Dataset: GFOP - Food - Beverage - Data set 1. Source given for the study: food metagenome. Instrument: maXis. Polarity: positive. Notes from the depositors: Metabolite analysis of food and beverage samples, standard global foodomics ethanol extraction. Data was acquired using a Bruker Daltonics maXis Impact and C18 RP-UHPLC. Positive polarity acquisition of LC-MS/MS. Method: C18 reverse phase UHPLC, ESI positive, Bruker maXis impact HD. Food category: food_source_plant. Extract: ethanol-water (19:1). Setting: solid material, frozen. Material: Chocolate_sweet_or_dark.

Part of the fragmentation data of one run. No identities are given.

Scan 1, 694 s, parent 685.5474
<MZ>373.282 374.286 683.441 685.549</MZ>
<intensity>56.15 12.93 4.91 100.00</intensity>

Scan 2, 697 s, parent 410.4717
<MZ>410.472</MZ>
<intensity>100.00</intensity>

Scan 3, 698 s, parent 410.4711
<MZ>214.254 410.471</MZ>
<intensity>2.16 100.00</intensity>

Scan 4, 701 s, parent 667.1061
<MZ>481.800 651.435 651.763 652.102 667.102</MZ>
<intensity>7.43 7.09 11.53 7.77 100.00</intensity>

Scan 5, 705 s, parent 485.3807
<MZ>135.002 485.381</MZ>
<intensity>3.08 100.00</intensity>

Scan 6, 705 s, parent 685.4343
<MZ>683.420 685.435</MZ>
<intensity>1.50 100.00</intensity>

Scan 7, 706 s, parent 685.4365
<MZ>685.436</MZ>
<intensity>100.00</intensity>

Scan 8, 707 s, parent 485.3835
<MZ>485.382</MZ>
<intensity>100.00</intensity>

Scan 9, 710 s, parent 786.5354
<MZ>123.092 124.088 125.083 126.084 184.074 187.036 495.265 551.328 607.384 663.449 664.460 786.535</MZ>
<intensity>6.05 100.00 30.66 5.19 10.99 11.11 4.54 4.14 5.48 6.98 4.87 4.10</intensity>

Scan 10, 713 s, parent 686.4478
<MZ>439.380 591.385 670.783 671.118 671.451 683.440 686.448</MZ>
<intensity>4.01 3.58 3.88 6.19 6.15 4.80 100.00</intensity>

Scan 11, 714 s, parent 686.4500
<MZ>467.418 533.318 670.791 671.111 683.427 686.446</MZ>
<intensity>5.76 5.30 4.70 6.37 6.72 100.00</intensity>

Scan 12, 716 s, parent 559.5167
<MZ>557.437 559.517</MZ>
<intensity>12.52 100.00</intensity>

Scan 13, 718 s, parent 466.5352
<MZ>466.534</MZ>
<intensity>100.00</intensity>

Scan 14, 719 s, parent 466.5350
<MZ>242.280 466.535</MZ>
<intensity>2.16 100.00</intensity>

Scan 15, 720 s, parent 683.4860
<MZ>615.497 616.497 617.502</MZ>
<intensity>100.00 44.65 5.37</intensity>

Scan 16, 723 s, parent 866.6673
<MZ>641.504 866.668</MZ>
<intensity>1.03 100.00</intensity>

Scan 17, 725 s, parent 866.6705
<MZ>866.670 866.893</MZ>
<intensity>100.00 0.66</intensity>

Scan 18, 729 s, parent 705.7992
<MZ>641.509 642.515 705.796</MZ>
<intensity>100.00 31.05 93.16</intensity>

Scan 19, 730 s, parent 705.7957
<MZ>423.254 443.276 641.511 642.515 690.123 705.799</MZ>
<intensity>6.32 4.89 35.47 16.50 5.12 100.00</intensity>

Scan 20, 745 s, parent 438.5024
<MZ>438.505</MZ>
<intensity>100.00</intensity>

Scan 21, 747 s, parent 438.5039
<MZ>135.004 438.503</MZ>
<intensity>7.42 100.00</intensity>

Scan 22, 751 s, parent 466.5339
<MZ>242.287 466.536</MZ>
<intensity>2.81 100.00</intensity>

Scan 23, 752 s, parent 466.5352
<MZ>464.491 466.537</MZ>
<intensity>2.13 100.00</intensity>

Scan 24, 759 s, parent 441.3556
<MZ>438.504 439.508 441.356</MZ>
<intensity>39.99 23.89 100.00</intensity>

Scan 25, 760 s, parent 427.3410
<MZ>424.490 425.486 427.340</MZ>
<intensity>25.12 7.89 100.00</intensity>

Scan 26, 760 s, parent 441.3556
<MZ>438.502 439.506 441.355</MZ>
<intensity>42.36 21.79 100.00</intensity>

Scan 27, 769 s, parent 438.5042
<MZ>115.968 438.505</MZ>
<intensity>2.23 100.00</intensity>

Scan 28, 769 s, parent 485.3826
<MZ>483.399 485.382</MZ>
<intensity>3.88 100.00</intensity>

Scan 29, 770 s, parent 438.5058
<MZ>438.504</MZ>
<intensity>100.00</intensity>

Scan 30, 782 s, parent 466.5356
<MZ>135.002 242.288 466.535</MZ>
<intensity>2.14 2.78 100.00</intensity>

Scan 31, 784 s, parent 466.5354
<MZ>465.232 466.535</MZ>
<intensity>2.29 100.00</intensity>

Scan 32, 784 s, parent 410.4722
<MZ>186.222 410.475</MZ>
<intensity>3.88 100.00</intensity>

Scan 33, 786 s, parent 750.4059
<MZ>709.381 710.384 711.380 712.387</MZ>
<intensity>100.00 48.90 60.01 22.23</intensity>
